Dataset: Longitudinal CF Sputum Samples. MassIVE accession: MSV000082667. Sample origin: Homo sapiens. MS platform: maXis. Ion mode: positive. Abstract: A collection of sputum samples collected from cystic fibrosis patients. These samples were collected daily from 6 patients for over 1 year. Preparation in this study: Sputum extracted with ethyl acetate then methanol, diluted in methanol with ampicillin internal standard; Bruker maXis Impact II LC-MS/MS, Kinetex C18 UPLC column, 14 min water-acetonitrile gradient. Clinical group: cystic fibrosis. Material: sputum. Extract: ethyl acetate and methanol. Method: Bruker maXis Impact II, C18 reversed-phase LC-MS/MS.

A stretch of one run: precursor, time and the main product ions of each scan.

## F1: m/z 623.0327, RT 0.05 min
623.0372 = 9656
540.0067 = 9999
477.9869 = 5354
475.9926 = 4386
393.9704 = 3527

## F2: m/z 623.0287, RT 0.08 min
623.0333 = 7399
558.0110 = 3818
540.0107 = 9999
477.9852 = 6428
393.9684 = 3644
353.9453 = 2613

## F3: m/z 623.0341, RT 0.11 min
623.0272 = 9999
558.0195 = 2581
539.9986 = 6708
477.9857 = 4154
455.9880 = 3566

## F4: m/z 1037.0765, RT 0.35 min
924.0203 = 394
923.0088 = 2057
922.0097 = 9999
214.0580 = 431
198.0864 = 640
175.1184 = 478
133.0927 = 402
117.0751 = 335
116.0703 = 5834

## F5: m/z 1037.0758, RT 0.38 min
924.0051 = 445
923.0027 = 1440
922.1447 = 420
922.0104 = 9999
214.0591 = 603
159.0729 = 487
156.0718 = 477
147.1124 = 640
116.0696 = 6791

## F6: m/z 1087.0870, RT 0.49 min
924.0185 = 460
923.0126 = 2053
922.0076 = 9999
166.0853 = 1201

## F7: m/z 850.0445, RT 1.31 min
810.0164 = 1012
808.9960 = 2622
808.1540 = 757
807.9996 = 9999
695.3699 = 621
679.5900 = 774
663.9830 = 570
632.2880 = 604
619.5164 = 587
604.0065 = 553
554.9711 = 604
523.0579 = 732
288.0699 = 553
143.0742 = 570

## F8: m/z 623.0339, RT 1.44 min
623.0380 = 9999
540.0097 = 6886
477.9900 = 3481
475.9893 = 3722
455.9924 = 1731
450.4604 = 2625
415.9697 = 2978
413.9791 = 1992
333.9593 = 2365
331.9334 = 1861
304.9797 = 1750
215.1062 = 2327
166.0843 = 1768
123.9886 = 1713

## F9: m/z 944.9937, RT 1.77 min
816.3561 = 4775
805.5964 = 5150
781.9983 = 7610
778.8401 = 4477
753.4941 = 9999
728.1424 = 4554
672.9161 = 6943
658.1863 = 4477
614.8867 = 5300
556.7261 = 5150
488.7143 = 5522
215.9374 = 5300
207.0621 = 4926
141.0704 = 8135

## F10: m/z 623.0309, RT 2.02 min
623.0280 = 8018
558.0101 = 2476
541.0136 = 2667
540.0045 = 9999
523.2469 = 2781
477.9886 = 4707
455.9877 = 1771
415.9741 = 1829
414.0158 = 1695
393.9716 = 2248
392.0178 = 2133
343.6795 = 2285
252.9256 = 1676
181.9867 = 1886

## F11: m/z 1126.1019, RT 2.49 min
977.7701 = 619
969.9014 = 783
960.3605 = 619
955.3368 = 633
924.0092 = 712
923.0162 = 1032
922.0688 = 583
922.0060 = 2627
801.4448 = 754
206.1013 = 1018
205.0961 = 9999
203.0519 = 1061
189.0715 = 1317
188.0708 = 7792

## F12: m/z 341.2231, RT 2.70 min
280.1646 = 4253
279.1826 = 922
263.1826 = 1019
253.1647 = 1112
236.1694 = 950
235.1127 = 1200
231.1632 = 954
229.1466 = 881
228.2099 = 1566
185.1288 = 1233
136.0776 = 983
129.1358 = 857
111.0726 = 940
110.0705 = 9999

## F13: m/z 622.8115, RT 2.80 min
621.2995 = 951
605.3027 = 945
572.3190 = 903
563.2463 = 915
507.7668 = 957
507.2698 = 2454
465.2201 = 1151
464.7144 = 2248
442.1858 = 1006
344.1224 = 957
301.1088 = 1508
261.1359 = 945
231.0957 = 2097
203.1012 = 9999

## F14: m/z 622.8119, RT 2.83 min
606.2863 = 999
507.7934 = 938
507.2657 = 3129
464.7201 = 1536
456.2065 = 1282
416.2013 = 1372
301.1133 = 988
288.1964 = 955
287.1388 = 1090
231.0929 = 1400
230.0736 = 938
204.0836 = 926
203.1015 = 9999
183.1498 = 966

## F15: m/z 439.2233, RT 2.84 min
437.2417 = 2074
396.1500 = 2149
356.1458 = 5693
354.6723 = 6357
354.1682 = 9877
325.1862 = 2026
267.1072 = 3989
249.1010 = 2402
221.1030 = 3073
215.1389 = 9999
166.0869 = 2402
143.1166 = 5327
136.0762 = 2040
129.1035 = 2095

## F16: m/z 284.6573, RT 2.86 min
281.1232 = 9999
264.0955 = 4006
263.1104 = 4885
237.1011 = 1272
235.1178 = 5571
229.1512 = 3083
220.1011 = 1555
209.0992 = 1701
190.0953 = 2296
171.0783 = 1838
147.1094 = 1262
129.1007 = 1620
124.0896 = 2890
120.0774 = 3100

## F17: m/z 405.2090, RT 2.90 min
405.2095 = 1855
341.1507 = 1271
256.1268 = 1352
242.1332 = 1277
240.1315 = 2440
227.1100 = 1271
222.1236 = 1843
201.1170 = 1346
183.1063 = 1239
173.1288 = 2490
136.0746 = 1925
129.1006 = 9999
86.0940 = 1289
84.0789 = 1805

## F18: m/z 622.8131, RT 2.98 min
558.0125 = 759
540.0057 = 864
507.2655 = 734
465.2265 = 900
342.1252 = 734
325.1872 = 744
306.1454 = 1076
269.1264 = 1009
240.1331 = 836
231.0933 = 2444
226.1166 = 797
204.1048 = 2141
203.1008 = 9999
129.0998 = 790

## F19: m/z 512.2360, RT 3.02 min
510.2979 = 2147
277.1138 = 1787
243.1336 = 2062
229.1543 = 3171
216.0941 = 1673
215.1410 = 1800
211.1418 = 1694
197.1316 = 1701
187.1064 = 1991
182.0858 = 1681
147.0801 = 1694
136.0736 = 5771
116.0701 = 6445
110.0691 = 9999

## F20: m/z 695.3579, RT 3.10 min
695.3542 = 9999
693.3315 = 2248
692.3245 = 1085
686.8381 = 556
683.3885 = 590
682.3083 = 563
588.2875 = 1027
511.2267 = 1023
481.2099 = 1876
452.2315 = 587
383.2310 = 723
244.1301 = 826
215.1360 = 1081
211.1426 = 679

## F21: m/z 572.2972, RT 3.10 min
507.2644 = 3906
464.7229 = 4472
442.2320 = 3996
373.1895 = 2203
329.1482 = 2539
245.1235 = 2391
231.0943 = 2285
230.1576 = 2400
229.1554 = 9999
215.1376 = 5102
203.1032 = 3357
187.1050 = 2342
129.1003 = 3300
86.0943 = 2424

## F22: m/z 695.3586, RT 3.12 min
695.3552 = 9999
693.3618 = 1296
693.2931 = 890
692.3347 = 1450
482.2149 = 975
481.2101 = 2095
479.2214 = 1019
456.2517 = 904
384.1833 = 1063
300.1346 = 917
244.1303 = 855
215.1390 = 2059
187.1097 = 838
86.0936 = 1049

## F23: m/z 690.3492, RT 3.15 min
690.3484 = 2707
688.3724 = 1954
506.2199 = 1383
436.1893 = 1132
435.1869 = 9999
417.1808 = 1576
399.1709 = 1300
286.1364 = 1622
268.1300 = 1081
251.1069 = 2502
243.1340 = 2512
233.0947 = 1191
227.1059 = 1174
157.1319 = 1359

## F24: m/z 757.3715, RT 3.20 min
757.3741 = 4362
640.2924 = 1290
516.2447 = 2275
515.2495 = 9999
498.2210 = 1564
497.2375 = 1420
398.1609 = 2474
370.1767 = 1124
287.1299 = 1045
270.1087 = 1373
229.1543 = 1272
215.1365 = 1161
213.0856 = 1424
186.0874 = 1105

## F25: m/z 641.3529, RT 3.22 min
641.3461 = 3225
540.3005 = 4438
415.2365 = 2600
414.2333 = 9999
297.1529 = 3940
296.1578 = 1698
228.1302 = 1871
226.1160 = 1788
197.1273 = 2350
187.1073 = 2055
171.1111 = 2912
169.1309 = 1686
136.0733 = 2095
86.0935 = 2221

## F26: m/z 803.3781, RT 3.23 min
803.3802 = 8461
686.3004 = 4213
669.2906 = 2290
668.2885 = 9999
650.2780 = 3440
573.2119 = 2715
559.3044 = 3208
555.2018 = 4245
486.1839 = 2551
472.2734 = 2937
424.2212 = 3696
416.2541 = 2079
415.2542 = 6191
242.1123 = 2181

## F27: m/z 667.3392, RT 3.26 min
665.3923 = 721
325.1539 = 3447
297.1556 = 3610
293.1070 = 808
244.0926 = 1098
231.1143 = 743
230.1127 = 9999
226.1629 = 848
215.1454 = 892
213.0894 = 790
187.1064 = 804
173.0921 = 746
129.1002 = 772
86.0938 = 1338

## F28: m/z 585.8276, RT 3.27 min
585.8264 = 9999
584.3025 = 1215
583.3353 = 1427
526.2980 = 1922
468.2585 = 1207
440.2533 = 1476
287.1212 = 1229
243.1353 = 1127
229.1549 = 2346
229.1193 = 1131
228.1283 = 1317
215.1357 = 2346
129.1021 = 2917
86.0953 = 1361

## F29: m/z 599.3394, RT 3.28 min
599.3417 = 9999
486.2560 = 4741
483.2834 = 2051
397.2097 = 8134
369.2118 = 3115
284.1250 = 8129
256.1281 = 2956
240.1344 = 3847
229.1537 = 2069
215.1368 = 3330
197.1241 = 2007
183.1481 = 2112
155.0807 = 5537
129.1004 = 3503

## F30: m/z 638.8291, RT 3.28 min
637.2853 = 1687
524.2796 = 1864
493.2046 = 1944
481.2752 = 3672
414.2330 = 9999
400.2133 = 1918
395.2171 = 1527
382.2024 = 2113
297.1563 = 2051
243.1335 = 1567
230.1189 = 1753
229.1535 = 1487
226.1164 = 1642
215.1369 = 1842

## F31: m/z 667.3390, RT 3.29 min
665.3275 = 1295
420.1931 = 815
343.1983 = 1171
325.1504 = 2424
298.1590 = 1090
297.1544 = 5541
292.1344 = 818
245.0729 = 818
244.0907 = 776
231.1163 = 1637
230.1131 = 9999
187.1115 = 815
129.1065 = 998
86.0984 = 925

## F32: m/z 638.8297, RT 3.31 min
638.8286 = 4502
636.3322 = 2470
636.2959 = 2302
526.2987 = 2251
499.2816 = 2837
481.2730 = 3547
464.2465 = 2990
414.2340 = 9252
400.2209 = 5585
382.2077 = 9999
354.1672 = 2448
263.1371 = 2221
243.1310 = 3481
215.1378 = 6391

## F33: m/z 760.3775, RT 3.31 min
760.3719 = 9999
758.3693 = 2372
718.3536 = 1903
717.3591 = 4348
629.2788 = 1914
612.2650 = 2209
568.3015 = 2198
497.2332 = 2505
471.2589 = 2137
461.2376 = 1752
357.1766 = 2131
300.1564 = 2812
286.1476 = 2556
229.1174 = 6039

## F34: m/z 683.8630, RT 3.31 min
683.8623 = 9999
682.3046 = 1180
680.3389 = 687
674.3734 = 1144
567.7903 = 789
547.2866 = 687
525.2639 = 793
523.2817 = 660
470.2988 = 1214
456.1696 = 652
354.1664 = 684
230.1154 = 680
229.1513 = 1539
185.0895 = 676

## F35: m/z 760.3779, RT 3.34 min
760.3741 = 9999
743.3485 = 2153
717.3725 = 2106
532.2711 = 1893
497.2330 = 3303
471.2580 = 2910
444.2079 = 2590
384.1523 = 2597
313.1150 = 2763
300.1517 = 2585
286.1503 = 2578
229.1495 = 2732
229.1195 = 6723
201.1194 = 3029

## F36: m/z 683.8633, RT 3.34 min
683.8619 = 9999
682.3123 = 829
681.4003 = 1132
674.3758 = 861
666.3708 = 886
565.2925 = 821
516.2125 = 942
470.3028 = 2091
467.2622 = 942
315.1695 = 861
279.1649 = 975
233.1527 = 1423
229.1565 = 1420
129.1017 = 1201

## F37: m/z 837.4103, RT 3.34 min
837.4108 = 9999
821.3744 = 1687
820.3846 = 2673
803.3723 = 1492
794.4187 = 1828
674.3388 = 1339
672.3421 = 1622
655.3097 = 1578
638.2714 = 1556
623.2692 = 2014
515.2520 = 2651
424.1495 = 1687
323.1681 = 1857
301.1109 = 1355

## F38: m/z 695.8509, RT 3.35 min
695.8494 = 9999
684.3723 = 1738
674.3436 = 2810
613.3284 = 2695
574.8033 = 2003
567.2740 = 1593
514.2581 = 2502
497.2339 = 2820
357.1763 = 7475
352.1968 = 1841
351.1996 = 4170
244.0915 = 8280
215.1370 = 3357
155.0813 = 1504

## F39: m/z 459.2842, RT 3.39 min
229.1140 = 4760
215.1376 = 5248
212.1087 = 2807
209.0958 = 2798
201.1240 = 4367
189.0835 = 3017
183.1133 = 2968
171.1127 = 3266
170.0904 = 2978
143.1143 = 4511
136.0787 = 2844
129.1002 = 9999
120.0793 = 3420
86.0944 = 6874

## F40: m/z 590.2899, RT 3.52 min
588.3380 = 3318
588.2924 = 2922
439.2257 = 3530
421.2189 = 4614
392.2164 = 6176
340.1571 = 2863
239.1030 = 9999
229.1540 = 6005
217.1194 = 2995
215.1409 = 4182
201.1218 = 3801
193.0962 = 4694
182.0829 = 7280
136.0737 = 5683

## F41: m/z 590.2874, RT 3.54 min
440.2311 = 2104
439.2291 = 5444
421.2190 = 2961
350.1392 = 2457
340.1606 = 2510
322.1482 = 2392
263.1403 = 3652
239.1014 = 9999
229.1534 = 3274
229.1177 = 2209
193.0960 = 2514
187.0709 = 2912
182.0799 = 8402
136.0745 = 8236

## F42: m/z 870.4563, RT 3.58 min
870.4583 = 9350
868.4755 = 1222
740.3571 = 1265
721.3438 = 1482
640.2827 = 2149
630.3299 = 1188
629.3351 = 2707
628.3258 = 9999
622.2859 = 1010
611.2955 = 1827
512.2575 = 1048
497.2317 = 3313
398.1653 = 3867
213.0844 = 1077

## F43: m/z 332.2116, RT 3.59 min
330.1926 = 2863
306.1600 = 2614
270.1935 = 2157
242.1964 = 3764
235.1169 = 9999
209.1034 = 3139
208.1285 = 1566
207.1228 = 1626
187.0714 = 1505
166.0622 = 2298
159.0888 = 2258
110.0717 = 3132
86.0950 = 2783
84.0793 = 1398

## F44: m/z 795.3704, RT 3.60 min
795.3677 = 2322
777.3580 = 2276
678.2990 = 2261
581.2803 = 3549
580.2758 = 9999
515.2223 = 4111
502.2329 = 1821
463.2049 = 1798
435.1978 = 2556
384.1863 = 2314
300.1396 = 3549
217.0795 = 1881
186.1213 = 1798
169.0960 = 3254

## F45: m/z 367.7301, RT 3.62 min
355.2789 = 7802
306.1635 = 1716
284.1256 = 4655
270.1953 = 2446
235.1187 = 9999
225.1723 = 1691
209.1004 = 3239
207.1236 = 2685
166.0597 = 2269
162.0986 = 1355
157.1293 = 1909
155.0816 = 2345
147.1124 = 1269
86.0948 = 1776

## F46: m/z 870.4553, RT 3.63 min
870.4530 = 8359
852.4518 = 799
739.3598 = 3266
721.3444 = 1012
641.2949 = 876
640.2988 = 1828
629.3303 = 3091
628.3289 = 9999
611.3091 = 789
498.2334 = 813
497.2344 = 2683
399.1694 = 997
398.1671 = 3911
287.1328 = 800

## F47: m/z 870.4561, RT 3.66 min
870.4553 = 5800
740.3597 = 1055
739.3606 = 2771
721.3487 = 926
641.2930 = 793
640.2937 = 2258
629.3358 = 2478
628.3282 = 9999
622.2848 = 1179
611.2999 = 799
497.2336 = 2333
399.1684 = 959
398.1647 = 5107
213.0878 = 767

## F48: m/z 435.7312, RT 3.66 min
399.1639 = 2163
398.1697 = 6415
370.1700 = 2737
301.1136 = 1787
287.1338 = 9999
270.1118 = 4909
215.1379 = 9545
213.0856 = 4311
183.1110 = 1691
159.0887 = 2086
132.1036 = 3000
129.1005 = 2798
120.0823 = 1849
110.0695 = 2071

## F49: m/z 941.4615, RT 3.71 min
941.4634 = 5771
743.3420 = 964
742.3508 = 4004
741.3438 = 9999
703.3657 = 1290
574.3257 = 690
556.3124 = 714
531.2072 = 1566
504.2517 = 770
503.2497 = 1629
411.2607 = 878
374.2080 = 1565
298.1750 = 686
211.1426 = 792

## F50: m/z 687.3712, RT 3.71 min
687.3702 = 5278
685.3594 = 1255
589.3038 = 4062
588.3050 = 9999
522.2900 = 2815
491.2462 = 2678
423.2323 = 2154
326.1725 = 1748
324.1515 = 2671
229.1520 = 1283
227.1040 = 1439
215.1373 = 2053
197.1275 = 5375
169.1342 = 3444

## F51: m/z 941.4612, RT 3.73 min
941.4627 = 5820
743.3508 = 1409
742.3512 = 4218
741.3441 = 9999
703.3634 = 1409
574.3251 = 1070
531.2059 = 1483
504.2565 = 859
503.2487 = 2976
374.2077 = 1376
298.1754 = 1095
293.1127 = 1067
211.1425 = 1383
183.1460 = 757

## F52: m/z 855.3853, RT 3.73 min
855.3855 = 9999
853.5115 = 1384
853.4086 = 3166
852.4172 = 1813
765.3432 = 1155
764.8351 = 1913
742.3521 = 3786
741.3442 = 5663
736.3282 = 2517
531.2002 = 2922
350.1307 = 2165
343.1949 = 2035
293.1130 = 2846
239.1012 = 2081

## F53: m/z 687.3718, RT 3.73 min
687.3643 = 6127
685.3750 = 2198
589.3069 = 3335
588.3013 = 9999
522.2893 = 3047
491.2508 = 2481
423.2192 = 2054
395.2256 = 2073
326.1708 = 1615
324.1545 = 3208
227.1024 = 3523
197.1259 = 2381
169.1326 = 1985
120.0779 = 1815

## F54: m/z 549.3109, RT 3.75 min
547.3032 = 4055
527.3184 = 6039
509.3031 = 5029
448.2432 = 3501
414.2337 = 4751
369.1765 = 9999
315.1661 = 3645
285.1546 = 3874
263.1367 = 3379
229.1169 = 6562
215.1384 = 3281
203.1378 = 5449
173.1266 = 4494
132.1009 = 3979

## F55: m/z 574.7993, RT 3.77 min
574.7964 = 3706
503.7784 = 1886
503.2711 = 3928
502.7732 = 9999
492.2548 = 1824
478.2647 = 1832
421.7291 = 1824
420.2304 = 2481
406.7352 = 1597
406.2404 = 3200
279.1687 = 2023
215.1360 = 2614
166.0863 = 3962
120.0818 = 2262

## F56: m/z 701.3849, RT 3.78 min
701.3858 = 9999
699.4120 = 448
699.3052 = 709
698.3890 = 672
698.3212 = 589
696.3671 = 454
507.7946 = 452
472.2648 = 435
471.2662 = 439
400.2238 = 529
387.1286 = 555
377.1812 = 485
263.1384 = 583
189.0870 = 548

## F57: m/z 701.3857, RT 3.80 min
701.3833 = 9999
699.3438 = 987
698.3384 = 889
490.2694 = 2051
473.2457 = 861
472.2538 = 1863
384.2144 = 868
377.1795 = 1131
359.1687 = 1083
271.1404 = 1422
263.1352 = 1487
215.1395 = 3015
161.0902 = 926
136.0729 = 823

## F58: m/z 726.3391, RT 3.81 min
726.3388 = 9999
724.3487 = 679
698.2847 = 1566
680.2732 = 1027
558.2444 = 740
542.2327 = 735
535.2181 = 1077
493.2022 = 1055
244.1298 = 657
240.1357 = 923
229.1523 = 695
187.1111 = 765
185.1612 = 783
129.1012 = 2241

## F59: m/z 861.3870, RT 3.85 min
861.3876 = 9999
859.4917 = 240
859.4056 = 317
858.4910 = 381
858.4338 = 203
715.0162 = 180
630.7846 = 231
574.2279 = 179
476.2244 = 196
474.2814 = 215
473.2365 = 341
445.2271 = 302
403.1862 = 218
229.1537 = 195

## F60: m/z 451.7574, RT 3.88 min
449.2369 = 1432
386.2086 = 1809
385.2083 = 1406
254.1681 = 2224
237.1311 = 1835
229.1528 = 2595
201.1218 = 3723
197.1284 = 1294
173.1273 = 9999
159.0893 = 1776
130.0622 = 1854
129.1028 = 3235
120.0780 = 2680
86.0962 = 1881

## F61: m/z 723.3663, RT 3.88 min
723.3737 = 7074
721.3495 = 3247
689.3045 = 2480
688.9183 = 2600
608.8126 = 2140
608.3212 = 6699
607.8136 = 9999
599.3052 = 3205
542.2639 = 4433
263.1372 = 2386
247.1252 = 3349
201.1216 = 3130
185.1646 = 2020
169.0958 = 2293

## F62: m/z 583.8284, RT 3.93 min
526.2935 = 9999
524.2784 = 4770
453.2421 = 8832
425.7394 = 4284
413.2093 = 5200
325.1843 = 4489
317.1877 = 3606
299.1681 = 4519
254.1474 = 3654
229.1511 = 7753
200.1022 = 5073
189.1213 = 7734
183.0767 = 3537
172.1083 = 3645

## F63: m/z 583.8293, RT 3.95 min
581.9975 = 3271
581.6641 = 5947
581.3276 = 9999
350.1485 = 2124
341.2159 = 2590
230.1577 = 2273
229.1550 = 5331
229.1215 = 2090
228.1374 = 3271
215.1392 = 3891
200.1385 = 2030
200.0987 = 2306
189.1244 = 2824
129.0996 = 3276

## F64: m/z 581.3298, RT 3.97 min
581.3290 = 9999
526.2958 = 1238
491.7473 = 1288
398.2727 = 1208
350.1476 = 1063
270.1099 = 1937
233.1440 = 1527
229.1518 = 3164
215.1378 = 1378
175.0877 = 1108
136.0739 = 1148
130.0691 = 1063
129.1012 = 2307
120.0817 = 1567

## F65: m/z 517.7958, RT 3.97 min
388.1535 = 2129
279.1665 = 5043
242.1333 = 3830
233.1635 = 1700
229.1516 = 1672
219.0999 = 1835
215.1360 = 1996
201.1236 = 4033
201.0855 = 1848
186.0844 = 1728
173.1271 = 5888
168.0562 = 2529
121.0839 = 1728
120.0812 = 9999

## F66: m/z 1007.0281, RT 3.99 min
1007.0295 = 9999
1005.5021 = 485
1004.5317 = 925
974.9389 = 390
894.4410 = 387
879.6914 = 390
861.1489 = 464
843.0983 = 594
796.4137 = 446
722.3413 = 401
643.3234 = 590
585.3119 = 397
298.0456 = 422
244.1305 = 566

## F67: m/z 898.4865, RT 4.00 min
898.4846 = 9999
895.9088 = 1871
880.4584 = 1588
843.3925 = 1452
768.3922 = 1949
767.3884 = 2008
754.4302 = 2983
675.3367 = 2485
654.3118 = 3332
489.2633 = 1588
473.2396 = 2846
438.2276 = 2837
229.1509 = 1521
215.1374 = 2485

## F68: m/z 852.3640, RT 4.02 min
852.3731 = 9465
850.4108 = 3477
850.0532 = 3271
849.9003 = 3302
849.4139 = 2545
845.6507 = 2545
844.8925 = 2939
844.1232 = 3397
843.8813 = 4458
843.3794 = 7536
808.9941 = 3208
807.9904 = 9999
519.2343 = 2387
473.2354 = 3239

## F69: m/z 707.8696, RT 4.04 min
707.8652 = 8847
649.3196 = 2778
641.3206 = 2859
640.8199 = 4807
640.3186 = 6542
592.7898 = 3669
584.2833 = 4235
583.7798 = 5795
562.3174 = 2005
500.7509 = 2191
430.1560 = 3330
416.2544 = 2944
415.2552 = 9999
231.1697 = 6039

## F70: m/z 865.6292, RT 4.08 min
865.6406 = 4206
863.8633 = 1315
863.4177 = 2719
863.3504 = 1699
862.6352 = 1180
862.3849 = 1821
862.1297 = 4126
861.8865 = 4541
861.6251 = 5771
861.3857 = 5458
861.2171 = 1272
861.1292 = 9999
860.8770 = 5239
860.6201 = 1919

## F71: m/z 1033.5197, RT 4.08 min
1033.5161 = 9999
903.4231 = 861
902.4249 = 1262
804.3494 = 621
742.4175 = 755
741.4020 = 1659
630.3182 = 712
629.3412 = 1405
628.3336 = 4790
504.2041 = 569
398.1662 = 803
319.1919 = 574
230.1568 = 665
229.1507 = 803

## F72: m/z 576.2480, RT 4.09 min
330.1582 = 1987
318.1791 = 3195
301.1493 = 2003
215.1380 = 3174
201.1209 = 7216
197.1270 = 2048
195.0763 = 2768
173.1280 = 1919
170.0565 = 2324
159.0914 = 9999
155.0817 = 1766
141.1003 = 1827
120.0813 = 3479
110.0685 = 2920

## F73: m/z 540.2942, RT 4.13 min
524.2761 = 1709
453.2459 = 3330
438.2331 = 2448
355.9711 = 5751
325.1833 = 3567
325.1483 = 4157
297.1542 = 5893
264.1408 = 2539
263.1380 = 9999
212.1004 = 2666
201.1221 = 1889
189.1202 = 2262
173.1256 = 3039
159.0894 = 3213

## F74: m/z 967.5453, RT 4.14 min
967.5469 = 3999
964.4808 = 1262
961.2463 = 1290
950.6769 = 1254
887.3978 = 1418
844.3713 = 1272
745.9664 = 1363
738.4416 = 4948
721.4231 = 1280
528.2783 = 2607
527.2802 = 9999
441.2698 = 3283
230.1066 = 1656
88.0380 = 1290

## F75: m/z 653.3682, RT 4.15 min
629.3400 = 4079
523.2055 = 4550
486.2162 = 4956
349.1461 = 4057
344.1389 = 7353
342.2003 = 6948
279.1332 = 9999
263.0978 = 4931
229.1526 = 4126
203.1365 = 7890
200.1331 = 3767
185.1243 = 4843
145.0569 = 3879
86.0947 = 5200

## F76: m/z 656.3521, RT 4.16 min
654.3139 = 7319
593.3614 = 3042
592.8574 = 4433
492.2082 = 2182
491.2162 = 3313
377.1454 = 9999
349.1477 = 5395
344.1485 = 4504
233.1576 = 2583
230.0766 = 5917
215.1384 = 2262
136.0753 = 2663
120.0820 = 4294
86.0935 = 2663

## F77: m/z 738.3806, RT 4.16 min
512.2990 = 2218
464.2597 = 1949
463.2542 = 9999
445.2395 = 1620
442.2666 = 1404
399.2236 = 2763
366.2018 = 1958
286.1369 = 1412
263.1382 = 2695
201.1189 = 1446
185.0910 = 3457
169.0977 = 1750
159.0901 = 4150
120.0774 = 2192

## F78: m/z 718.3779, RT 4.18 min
718.3848 = 2563
716.4016 = 1891
688.5035 = 1505
588.2064 = 1577
586.3540 = 1335
585.2944 = 3073
543.3109 = 1542
533.3105 = 1335
490.2631 = 1389
359.1714 = 1299
264.1392 = 1990
263.1405 = 9999
229.1516 = 2571
228.1344 = 1515

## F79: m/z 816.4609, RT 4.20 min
816.4578 = 9999
727.4097 = 2164
615.3326 = 1346
614.3258 = 1987
596.3181 = 2261
517.2903 = 2003
501.2408 = 1616
483.2425 = 1612
428.2455 = 2071
400.2491 = 1483
315.1696 = 1954
314.1426 = 1830
300.1688 = 2700
272.1759 = 3840

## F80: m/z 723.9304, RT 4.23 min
723.9255 = 3261
610.3611 = 1115
597.3173 = 1186
510.3150 = 2785
509.8196 = 3708
430.2339 = 1088
429.2326 = 5043
401.2345 = 1726
317.1570 = 1351
316.1508 = 9999
230.1581 = 1103
229.1535 = 5048
187.1471 = 1363
86.0958 = 1036

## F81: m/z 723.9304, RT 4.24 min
723.9400 = 3083
721.4016 = 1406
510.8171 = 1821
510.3142 = 1908
509.8203 = 4519
429.2368 = 4011
425.7726 = 1383
401.2350 = 1832
317.1557 = 1567
316.1492 = 9999
230.1544 = 1728
229.1531 = 5092
215.1376 = 2391
187.1428 = 1372

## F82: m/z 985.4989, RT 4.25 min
985.4945 = 6674
968.4847 = 519
894.7562 = 536
867.3979 = 544
844.1049 = 582
701.3431 = 510
571.3044 = 1544
528.2750 = 1155
459.2282 = 3181
458.2241 = 9999
415.1924 = 3496
327.1376 = 548
258.1567 = 536
213.0855 = 662

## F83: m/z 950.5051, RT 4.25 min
885.7968 = 1512
877.4609 = 1766
876.4550 = 4004
861.6339 = 2680
731.3822 = 1467
730.3918 = 3659
729.3928 = 9999
614.3329 = 4004
585.3055 = 1539
572.2964 = 1549
557.3093 = 2690
458.2380 = 2971
415.2435 = 1893
318.1466 = 1621

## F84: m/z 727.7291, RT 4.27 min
727.7263 = 4677
721.7261 = 543
704.3580 = 618
657.3834 = 461
436.7654 = 483
387.1858 = 449
330.1636 = 1417
316.1545 = 682
229.1544 = 554
216.1425 = 954
215.1387 = 4299
188.1459 = 1188
187.1427 = 9999
187.1083 = 500

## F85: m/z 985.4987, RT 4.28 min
985.4948 = 3293
867.6141 = 1101
861.3766 = 2269
861.1416 = 1101
860.6478 = 1059
843.3754 = 1538
528.2763 = 1328
459.2266 = 4328
458.3289 = 1210
458.2282 = 9999
429.3141 = 1092
415.2024 = 2369
383.2228 = 1084
263.1392 = 1218

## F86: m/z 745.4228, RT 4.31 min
745.4245 = 9999
614.3284 = 2159
596.3218 = 2098
501.2422 = 2785
483.2332 = 1772
446.2594 = 2264
428.2482 = 1786
315.1651 = 5766
300.1678 = 3796
297.1551 = 2416
287.1690 = 2751
272.1747 = 7060
269.1612 = 1966
159.0911 = 1789

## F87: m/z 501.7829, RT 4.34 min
486.2619 = 2401
484.2302 = 2427
414.2143 = 1858
410.2379 = 1765
374.1830 = 2242
373.1859 = 3881
272.1778 = 2125
228.1317 = 1648
215.1354 = 1673
203.1393 = 3264
184.0704 = 1899
173.1228 = 2109
159.0910 = 9999
86.0940 = 3088

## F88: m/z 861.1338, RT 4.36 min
861.1324 = 9999
858.5153 = 1355
858.4025 = 956
857.4275 = 2186
854.0529 = 964
843.8843 = 1130
827.3923 = 1355
819.2076 = 998
813.7274 = 1048
749.2709 = 923
614.3423 = 906
574.7189 = 1064
573.7723 = 964
229.1562 = 1479

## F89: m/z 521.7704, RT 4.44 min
512.7612 = 3322
417.2587 = 3593
389.2603 = 2048
355.1524 = 2108
263.1389 = 4758
249.1223 = 1445
245.1269 = 1606
229.1494 = 1456
213.1160 = 2108
132.0764 = 1656
129.1070 = 1867
121.0839 = 1767
120.0799 = 9999
104.0542 = 2138

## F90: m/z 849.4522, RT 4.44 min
849.4501 = 8896
847.4265 = 2710
846.4847 = 1921
807.9936 = 9999
791.9128 = 1728
734.4050 = 1860
697.8828 = 2629
689.3887 = 1587
509.2415 = 1911
508.2430 = 1598
463.2629 = 1628
391.1620 = 1395
361.1658 = 3205
213.1583 = 1860

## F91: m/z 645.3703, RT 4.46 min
645.3647 = 9999
571.2413 = 998
530.8143 = 917
474.7556 = 1367
415.2397 = 814
397.2827 = 770
342.2292 = 998
299.1337 = 1063
281.1248 = 776
270.1417 = 993
229.1553 = 6069
227.1732 = 868
186.0915 = 1014
159.0913 = 830
